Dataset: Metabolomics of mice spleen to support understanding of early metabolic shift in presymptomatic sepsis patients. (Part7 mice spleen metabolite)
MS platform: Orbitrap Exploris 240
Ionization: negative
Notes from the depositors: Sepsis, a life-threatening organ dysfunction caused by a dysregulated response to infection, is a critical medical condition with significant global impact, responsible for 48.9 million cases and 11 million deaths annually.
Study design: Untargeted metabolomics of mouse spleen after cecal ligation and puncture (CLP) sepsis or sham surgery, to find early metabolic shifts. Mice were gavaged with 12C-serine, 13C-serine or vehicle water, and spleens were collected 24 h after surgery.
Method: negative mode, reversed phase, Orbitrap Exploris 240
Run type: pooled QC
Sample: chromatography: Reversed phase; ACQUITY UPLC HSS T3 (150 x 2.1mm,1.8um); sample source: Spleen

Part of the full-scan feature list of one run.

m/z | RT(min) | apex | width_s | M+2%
342.968 | 5.79 | 7.5e4 | 3 | -
383.011 | 5.79 | 6.1e4 | 4 | -
384.019 | 5.79 | 6.1e4 | 3 | -
318.029 | 5.79 | 6.0e4 | 3 | -
254.080 | 5.79 | 5.6e4 | 3 | -
326.133 | 5.79 | 5.6e4 | 3 | -
560.114 | 5.80 | 4.8e5 | 3 | -
359.974 | 5.80 | 4.6e5 | 3 | -
454.220 | 5.80 | 4.5e5 | 3 | -
471.225 | 5.80 | 4.2e5 | 3 | -
570.142 | 5.80 | 3.5e5 | 3 | -
361.971 | 5.80 | 3.2e5 | 3 | 13
335.034 | 5.80 | 2.8e5 | 3 | -
325.005 | 5.80 | 2.2e5 | 3 | -
360.981 | 5.80 | 1.9e5 | 3 | -
331.141 | 5.80 | 1.9e5 | 3 | -
334.026 | 5.80 | 1.8e5 | 3 | -
350.172 | 5.80 | 1.5e5 | 3 | -
303.096 | 5.80 | 1.4e5 | 3 | -
545.105 | 5.80 | 1.4e5 | 3 | -
562.110 | 5.80 | 1.2e5 | 3 | -
376.037 | 5.80 | 1.2e5 | 3 | -
378.036 | 5.80 | 9.0e4 | 3 | -
337.034 | 5.80 | 8.8e4 | 3 | -
524.137 | 5.80 | 8.7e4 | 3 | -
480.964 | 5.80 | 8.6e4 | 3 | -
351.078 | 5.80 | 8.5e4 | 3 | -
349.102 | 5.80 | 7.5e4 | 3 | -
327.002 | 5.80 | 7.0e4 | 3 | -
368.007 | 5.80 | 6.8e4 | 3 | -
403.021 | 5.80 | 6.7e4 | 3 | -
318.113 | 5.80 | 6.1e4 | 3 | -
382.101 | 5.81 | 4.1e5 | 3 | -
925.029 | 5.81 | 2.1e5 | 3 | -
377.183 | 5.81 | 2.0e5 | 3 | -
392.035 | 5.81 | 1.6e5 | 3 | -
386.205 | 5.81 | 1.3e5 | 3 | -
382.006 | 5.81 | 1.0e5 | 3 | -
393.009 | 5.81 | 5.4e4 | 3 | -
286.177 | 5.83 | 2.7e5 | 5 | -
374.981 | 5.83 | 2.0e5 | 2 | -
385.010 | 5.83 | 1.5e5 | 3 | -
398.183 | 5.83 | 1.5e5 | 5 | -
323.998 | 5.83 | 1.2e5 | 4 | -
948.533 | 5.83 | 1.0e5 | 3 | -
226.120 | 5.83 | 8.9e4 | 2 | -
274.141 | 5.83 | 7.2e4 | 3 | -
316.152 | 5.83 | 6.1e4 | 3 | -
348.159 | 5.83 | 5.5e4 | 3 | -
332.031 | 5.84 | 4.3e5 | 3 | -
402.178 | 5.84 | 1.7e5 | 3 | -
287.034 | 5.84 | 1.2e5 | 3 | -
398.155 | 5.84 | 7.0e4 | 3 | -
366.016 | 5.85 | 4.3e5 | 3 | -
522.142 | 5.85 | 4.3e5 | 3 | -
478.129 | 5.85 | 3.2e5 | 2 | -
227.104 | 5.85 | 2.8e5 | 3 | -
644.284 | 5.85 | 2.6e5 | 3 | -
488.158 | 5.85 | 2.4e5 | 3 | -
355.987 | 5.85 | 2.4e5 | 3 | -
859.417 | 5.85 | 1.8e5 | 3 | -
389.241 | 5.85 | 1.5e5 | 2 | -
437.241 | 5.85 | 1.1e5 | 3 | -
321.018 | 5.85 | 1.0e5 | 2 | -
575.182 | 5.85 | 8.6e4 | 3 | -
536.158 | 5.85 | 8.4e4 | 3 | -
585.211 | 5.85 | 6.8e4 | 3 | -
289.080 | 5.85 | 6.6e4 | 3 | -
327.987 | 5.86 | 4.2e5 | 4 | -
157.135 | 5.86 | 4.1e5 | 3 | -
202.122 | 5.86 | 4.0e5 | 3 | -
326.998 | 5.86 | 3.4e5 | 3 | -
342.052 | 5.86 | 3.2e5 | 3 | -
130.087 | 5.86 | 2.9e5 | 3 | -
486.293 | 5.86 | 2.6e5 | 3 | -
490.149 | 5.86 | 2.3e5 | 3 | -
318.149 | 5.86 | 2.1e5 | 3 | -
500.178 | 5.86 | 2.0e5 | 2 | -
446.980 | 5.86 | 2.0e5 | 4 | -
317.094 | 5.86 | 1.9e5 | 3 | -
593.330 | 5.86 | 1.5e5 | 3 | -
315.118 | 5.86 | 1.5e5 | 3 | -
290.013 | 5.86 | 1.4e5 | 4 | -
515.151 | 5.86 | 1.3e5 | 3 | -
237.101 | 5.86 | 1.3e5 | 3 | -
476.137 | 5.86 | 1.2e5 | 3 | -
245.131 | 5.86 | 1.1e5 | 3 | -
298.141 | 5.86 | 1.0e5 | 4 | -
227.121 | 5.86 | 9.7e4 | 3 | -
331.082 | 5.86 | 9.6e4 | 3 | -
371.230 | 5.86 | 8.5e4 | 3 | -
337.100 | 5.86 | 7.3e4 | 4 | -
359.024 | 5.86 | 7.2e4 | 4 | -
520.300 | 5.86 | 6.9e4 | 3 | -
299.054 | 5.86 | 6.1e4 | 3 | -
314.027 | 5.86 | 5.7e4 | 3 | -
233.096 | 5.87 | 3.5e5 | 3 | -
300.042 | 5.87 | 3.1e5 | 4 | -
269.112 | 5.87 | 3.0e5 | 3 | -
425.239 | 5.87 | 2.5e5 | 3 | -
328.995 | 5.87 | 2.0e5 | 4 | -
344.051 | 5.87 | 1.6e5 | 4 | -
473.219 | 5.87 | 1.5e5 | 3 | -
459.176 | 5.87 | 1.4e5 | 3 | -
369.036 | 5.87 | 1.3e5 | 4 | -
305.082 | 5.87 | 1.0e5 | 2 | -
557.100 | 5.87 | 9.8e4 | 3 | -
342.167 | 5.87 | 8.4e4 | 5 | -
458.980 | 5.87 | 8.3e4 | 3 | -
286.102 | 5.87 | 7.6e4 | 3 | -
203.087 | 5.87 | 5.9e4 | 4 | -
305.045 | 5.87 | 5.7e4 | 4 | -
354.016 | 5.87 | 5.6e4 | 4 | -
688.310 | 5.88 | 3.4e5 | 3 | -
102.949 | 5.88 | 3.2e5 | 5 | -
414.034 | 5.88 | 7.1e4 | 4 | -
463.278 | 5.89 | 4.8e5 | 3 | -
345.128 | 5.89 | 4.7e5 | 3 | -
559.347 | 5.89 | 3.3e5 | 3 | -
589.357 | 5.89 | 2.0e5 | 3 | -
322.020 | 5.89 | 1.7e5 | 3 | -
321.031 | 5.89 | 1.3e5 | 2 | -
357.008 | 5.89 | 1.1e5 | 3 | -
299.122 | 5.89 | 8.0e4 | 3 | -
366.029 | 5.89 | 5.9e4 | 3 | -
420.210 | 5.90 | 3.8e5 | 3 | -
357.214 | 5.90 | 2.2e5 | 3 | -
356.000 | 5.90 | 1.9e5 | 3 | -
403.220 | 5.90 | 1.5e5 | 3 | -
357.997 | 5.90 | 1.3e5 | 3 | -
846.375 | 5.90 | 9.5e4 | 3 | -
338.149 | 5.90 | 9.1e4 | 4 | -
416.165 | 5.90 | 7.8e4 | 3 | -
298.177 | 5.90 | 5.7e4 | 4 | -
102.949 | 5.91 | 3.1e5 | 4 | -
239.903 | 5.91 | 1.9e5 | 9 | -
430.181 | 5.91 | 1.9e5 | 3 | -
424.007 | 5.91 | 1.3e5 | 2 | -
172.868 | 5.91 | 1.3e5 | 8 | -
256.955 | 5.91 | 1.1e5 | 5 | -
307.856 | 5.91 | 9.5e4 | 8 | -
331.178 | 5.91 | 9.4e4 | 3 | -
391.199 | 5.91 | 8.6e4 | 3 | -
185.845 | 5.91 | 8.2e4 | 8 | -
413.978 | 5.91 | 8.1e4 | 3 | -
221.842 | 5.91 | 7.5e4 | 5 | -
193.877 | 5.91 | 6.3e4 | 20 | -
231.871 | 5.91 | 6.3e4 | 5 | -
149.887 | 5.91 | 6.3e4 | 6 | -
153.900 | 5.91 | 6.2e4 | 7 | -
163.929 | 5.91 | 5.6e4 | 9 | -
215.868 | 5.92 | 2.9e5 | 5 | -
125.873 | 5.92 | 2.6e5 | 5 | -
180.900 | 5.92 | 2.3e5 | 16 | -
227.894 | 5.92 | 2.0e5 | 6 | -
126.881 | 5.92 | 2.0e5 | 11 | -
170.871 | 5.92 | 2.0e5 | 7 | -
217.866 | 5.92 | 1.8e5 | 5 | -
127.870 | 5.92 | 1.7e5 | 5 | -
211.918 | 5.92 | 1.6e5 | 6 | -
326.830 | 5.92 | 1.1e5 | 7 | -
183.848 | 5.92 | 1.1e5 | 7 | -
219.845 | 5.92 | 9.8e4 | 5 | -
197.902 | 5.92 | 9.2e4 | 5 | -
167.928 | 5.92 | 8.8e4 | 6 | -
187.861 | 5.92 | 8.8e4 | 7 | -
182.897 | 5.92 | 8.4e4 | 16 | -
258.916 | 5.92 | 8.1e4 | 7 | -
205.840 | 5.92 | 7.7e4 | 5 | -
207.837 | 5.92 | 7.4e4 | 5 | -
238.858 | 5.92 | 7.3e4 | 6 | -
197.890 | 5.92 | 7.2e4 | 8 | -
257.914 | 5.92 | 7.1e4 | 10 | -
248.887 | 5.92 | 7.0e4 | 6 | -
123.902 | 5.92 | 6.2e4 | 6 | -
170.833 | 5.92 | 6.1e4 | 5 | -
343.130 | 5.93 | 2.9e5 | 3 | -
488.053 | 5.93 | 7.2e4 | 2 | -
456.030 | 5.93 | 6.2e4 | 3 | -
284.125 | 5.95 | 4.5e5 | 3 | -
548.207 | 5.95 | 3.9e5 | 2 | -
311.107 | 5.95 | 3.7e5 | 4 | -
276.102 | 5.95 | 3.4e5 | 3 | -
356.017 | 5.95 | 3.0e5 | 3 | -
312.079 | 5.95 | 1.7e5 | 3 | -
244.076 | 5.95 | 1.2e5 | 3 | -
370.084 | 5.95 | 8.1e4 | 3 | -
558.236 | 5.96 | 4.0e5 | 3 | -
329.081 | 5.96 | 2.4e5 | 3 | -
355.028 | 5.96 | 2.0e5 | 3 | -
400.170 | 5.96 | 1.8e5 | 4 | -
319.052 | 5.96 | 1.6e5 | 3 | -
516.341 | 5.96 | 1.5e5 | 3 | -
322.154 | 5.96 | 1.3e5 | 3 | -
357.025 | 5.96 | 1.3e5 | 3 | -
343.148 | 5.96 | 1.3e5 | 3 | -
328.073 | 5.96 | 1.2e5 | 3 | -
372.083 | 5.96 | 8.4e4 | 3 | -
727.342 | 5.96 | 6.4e4 | 4 | -
446.176 | 5.96 | 5.9e4 | 2 | -
542.205 | 5.97 | 1.7e5 | 2 | -
538.165 | 5.97 | 1.4e5 | 3 | -
332.183 | 5.97 | 8.1e4 | 3 | -
359.183 | 5.97 | 7.7e4 | 3 | -
405.144 | 5.97 | 7.4e4 | 3 | -
314.135 | 5.97 | 7.0e4 | 3 | -
355.199 | 5.97 | 6.0e4 | 3 | -
241.119 | 5.98 | 4.7e5 | 3 | -
332.146 | 5.98 | 3.4e5 | 3 | -
358.047 | 5.98 | 3.0e5 | 3 | -
313.049 | 5.98 | 2.2e5 | 3 | -
348.018 | 5.98 | 1.8e5 | 3 | -
519.268 | 5.98 | 1.7e5 | 2 | -
281.112 | 5.98 | 1.7e5 | 3 | -
349.026 | 5.98 | 1.7e5 | 3 | -
323.125 | 5.98 | 1.6e5 | 3 | -
481.242 | 5.98 | 1.6e5 | 3 | -
380.194 | 5.98 | 1.3e5 | 3 | -
334.189 | 5.98 | 1.2e5 | 3 | -
328.188 | 5.98 | 1.1e5 | 8 | -
287.125 | 5.98 | 9.9e4 | 3 | -
128.035 | 5.98 | 7.4e4 | 3 | -
342.052 | 5.98 | 6.1e4 | 3 | -
444.196 | 5.99 | 1.5e5 | 3 | -
408.178 | 5.99 | 1.2e5 | 3 | -
359.055 | 5.99 | 1.1e5 | 3 | -
663.265 | 5.99 | 1.1e5 | 3 | -
356.183 | 5.99 | 6.4e4 | 6 | -
413.204 | 5.99 | 5.9e4 | 3 | -
582.289 | 5.99 | 5.8e4 | 3 | -
445.278 | 5.99 | 5.7e4 | 3 | -
102.949 | 6.00 | 3.3e5 | 8 | -
721.307 | 6.00 | 1.7e5 | 3 | -
350.172 | 6.00 | 1.0e5 | 3 | -
643.379 | 6.00 | 9.6e4 | 3 | -
376.058 | 6.00 | 7.4e4 | 3 | -
267.111 | 6.00 | 6.7e4 | 3 | -
267.081 | 6.01 | 3.6e5 | 3 | -
335.011 | 6.01 | 1.4e5 | 3 | -
299.034 | 6.01 | 1.3e5 | 3 | -
288.156 | 6.01 | 1.1e5 | 3 | -
471.208 | 6.01 | 8.3e4 | 3 | -
413.027 | 6.01 | 8.1e4 | 3 | -
875.427 | 6.02 | 2.8e5 | 3 | -
344.031 | 6.02 | 2.7e5 | 3 | -
414.186 | 6.02 | 2.6e5 | 4 | -
345.039 | 6.02 | 2.5e5 | 3 | -
267.096 | 6.02 | 1.9e5 | 3 | -
210.077 | 6.02 | 1.6e5 | 3 | -
334.003 | 6.02 | 1.4e5 | 3 | -
336.170 | 6.02 | 1.2e5 | 3 | -
340.037 | 6.02 | 1.1e5 | 3 | -
399.111 | 6.02 | 1.0e5 | 3 | -
513.219 | 6.02 | 8.7e4 | 3 | -
183.114 | 6.02 | 8.4e4 | 3 | -
546.315 | 6.02 | 7.9e4 | 2 | -
363.189 | 6.02 | 7.6e4 | 3 | -
308.110 | 6.02 | 7.1e4 | 2 | -
338.149 | 6.02 | 6.5e4 | 3 | -
343.199 | 6.03 | 2.3e5 | 3 | -
304.869 | 6.03 | 1.4e5 | 26 | -
457.192 | 6.03 | 1.1e5 | 3 | -
291.102 | 6.03 | 1.1e5 | 3 | -
651.782 | 6.03 | 7.9e4 | 3 | -
582.191 | 6.03 | 7.8e4 | 3 | -
422.118 | 6.03 | 7.0e4 | 3 | -
321.985 | 6.05 | 4.4e5 | 3 | -
464.265 | 6.05 | 3.3e5 | 3 | 28
474.294 | 6.05 | 2.1e5 | 3 | -
491.284 | 6.05 | 1.9e5 | 3 | -
542.281 | 6.05 | 1.8e5 | 3 | -
648.354 | 6.05 | 1.7e5 | 2 | -
428.288 | 6.05 | 1.5e5 | 3 | -
357.961 | 6.05 | 1.5e5 | 3 | -
240.135 | 6.05 | 1.3e5 | 3 | -
359.958 | 6.05 | 1.3e5 | 3 | -
228.143 | 6.05 | 1.3e5 | 15 | -
308.138 | 6.05 | 1.1e5 | 3 | -
534.297 | 6.05 | 1.1e5 | 3 | -
371.230 | 6.05 | 6.0e4 | 3 | -
318.167 | 6.05 | 5.7e4 | 3 | -
594.761 | 6.06 | 2.6e5 | 3 | -
520.112 | 6.06 | 2.3e5 | 3 | -
322.993 | 6.06 | 2.0e5 | 3 | -
319.097 | 6.06 | 1.7e5 | 2 | -
639.348 | 6.06 | 1.6e5 | 3 | -
323.982 | 6.06 | 1.5e5 | 3 | -
287.016 | 6.06 | 1.5e5 | 3 | -
269.073 | 6.06 | 1.2e5 | 3 | -
328.019 | 6.06 | 1.0e5 | 3 | -
461.244 | 6.06 | 9.7e4 | 3 | -
333.021 | 6.06 | 6.5e4 | 3 | -
296.092 | 6.06 | 6.1e4 | 3 | -
324.990 | 6.06 | 5.9e4 | 3 | -
350.021 | 6.07 | 4.8e5 | 3 | -
538.119 | 6.07 | 2.7e5 | 3 | -
351.029 | 6.07 | 2.4e5 | 3 | -
339.992 | 6.07 | 2.4e5 | 3 | -
348.160 | 6.07 | 2.1e5 | 3 | -
581.320 | 6.07 | 1.6e5 | 3 | -
341.000 | 6.07 | 1.3e5 | 3 | -
947.521 | 6.07 | 1.2e5 | 2 | -
129.056 | 6.07 | 1.2e5 | 4 | -
375.968 | 6.07 | 1.1e5 | 3 | -
357.214 | 6.07 | 1.1e5 | 3 | -
407.143 | 6.07 | 9.6e4 | 3 | -
419.016 | 6.07 | 8.5e4 | 3 | -
254.114 | 6.07 | 8.4e4 | 3 | -
376.976 | 6.07 | 8.2e4 | 3 | -
462.152 | 6.07 | 8.1e4 | 3 | -
377.966 | 6.07 | 7.2e4 | 3 | -
450.953 | 6.07 | 6.8e4 | 3 | -
353.029 | 6.07 | 6.8e4 | 4 | -
750.428 | 6.07 | 6.7e4 | 3 | -
433.257 | 6.07 | 6.6e4 | 3 | -
329.183 | 6.07 | 6.5e4 | 5 | -
277.100 | 6.07 | 6.2e4 | 3 | -
378.972 | 6.07 | 6.2e4 | 3 | -
422.192 | 6.07 | 5.7e4 | 3 | -
581.255 | 6.08 | 2.0e5 | 3 | -
692.362 | 6.08 | 1.4e5 | 3 | -
344.183 | 6.08 | 1.1e5 | 3 | -
521.182 | 6.08 | 8.6e4 | 3 | -
341.989 | 6.08 | 8.2e4 | 3 | -
514.213 | 6.08 | 8.1e4 | 3 | -
365.159 | 6.08 | 8.1e4 | 3 | -
411.225 | 6.08 | 8.0e4 | 4 | -
709.328 | 6.08 | 6.9e4 | 3 | -
164.072 | 6.08 | 5.7e4 | 3 | -
423.037 | 6.09 | 2.8e5 | 3 | -
741.358 | 6.09 | 2.1e5 | 3 | -
392.108 | 6.09 | 2.0e5 | 3 | -
272.162 | 6.09 | 1.8e5 | 3 | -
582.290 | 6.09 | 1.6e5 | 3 | -
378.040 | 6.09 | 1.6e5 | 3 | -
316.188 | 6.09 | 1.6e5 | 3 | -
413.009 | 6.09 | 1.4e5 | 2 | -
171.012 | 6.09 | 1.0e5 | 9 | -
582.318 | 6.09 | 9.9e4 | 3 | -
346.102 | 6.09 | 9.5e4 | 3 | -
443.176 | 6.09 | 9.5e4 | 3 | -
428.251 | 6.09 | 7.5e4 | 3 | -
369.214 | 6.09 | 7.2e4 | 3 | -
446.027 | 6.09 | 5.5e4 | 3 | -
302.172 | 6.10 | 1.4e5 | 3 | -
445.054 | 6.10 | 1.3e5 | 3 | -
304.134 | 6.10 | 8.9e4 | 3 | -
564.308 | 6.10 | 7.7e4 | 3 | -
357.251 | 6.11 | 3.4e5 | 3 | -
366.180 | 6.11 | 3.1e5 | 3 | 38
393.199 | 6.11 | 2.5e5 | 3 | -
364.049 | 6.11 | 2.4e5 | 3 | -
465.098 | 6.11 | 2.2e5 | 3 | -
475.126 | 6.11 | 1.8e5 | 3 | -
455.069 | 6.11 | 1.5e5 | 3 | 64
433.210 | 6.11 | 1.3e5 | 3 | -
430.128 | 6.11 | 1.2e5 | 3 | -
356.200 | 6.11 | 9.7e4 | 3 | -
420.100 | 6.11 | 9.6e4 | 3 | -
125.873 | 6.11 | 9.1e4 | 5 | -
389.186 | 6.11 | 8.7e4 | 3 | -
354.021 | 6.11 | 8.0e4 | 5 | -
384.123 | 6.11 | 7.9e4 | 3 | -
429.120 | 6.11 | 6.9e4 | 3 | -
413.126 | 6.11 | 5.8e4 | 3 | -
458.073 | 6.11 | 5.5e4 | 3 | -
320.162 | 6.12 | 1.8e5 | 3 | -
366.046 | 6.12 | 6.5e4 | 3 | -
156.103 | 6.12 | 5.8e4 | 5 | -
375.121 | 6.13 | 3.9e5 | 3 | -
396.022 | 6.13 | 3.5e5 | 3 | -
288.157 | 6.13 | 2.7e5 | 5 | -
308.125 | 6.13 | 1.4e5 | 3 | -
524.268 | 6.13 | 9.7e4 | 4 | -
463.260 | 6.13 | 9.3e4 | 5 | -
315.117 | 6.13 | 8.7e4 | 5 | -
361.053 | 6.13 | 8.7e4 | 3 | -
402.055 | 6.13 | 5.9e4 | 3 | -
491.291 | 6.14 | 4.6e5 | 3 | -
274.120 | 6.14 | 4.2e5 | 3 | -
358.198 | 6.14 | 3.5e5 | 3 | -
245.114 | 6.14 | 2.3e5 | 3 | -
394.998 | 6.14 | 1.9e5 | 3 | -
394.199 | 6.14 | 1.6e5 | 4 | -
414.186 | 6.14 | 1.3e5 | 3 | -
350.000 | 6.14 | 1.1e5 | 3 | -
277.086 | 6.14 | 8.7e4 | 3 | -
505.959 | 6.14 | 5.9e4 | 3 | -
300.193 | 6.15 | 4.7e5 | 3 | -
386.149 | 6.15 | 4.4e5 | 3 | -
350.172 | 6.15 | 4.0e5 | 3 | -
464.165 | 6.15 | 3.8e5 | 3 | -
360.029 | 6.15 | 3.7e5 | 3 | 12
349.013 | 6.15 | 3.6e5 | 3 | -
374.097 | 6.15 | 3.4e5 | 3 | -
348.005 | 6.15 | 3.2e5 | 3 | -
328.092 | 6.15 | 3.1e5 | 3 | -
629.316 | 6.15 | 2.9e5 | 3 | -
376.188 | 6.15 | 2.6e5 | 7 | -
286.177 | 6.15 | 2.2e5 | 5 | -
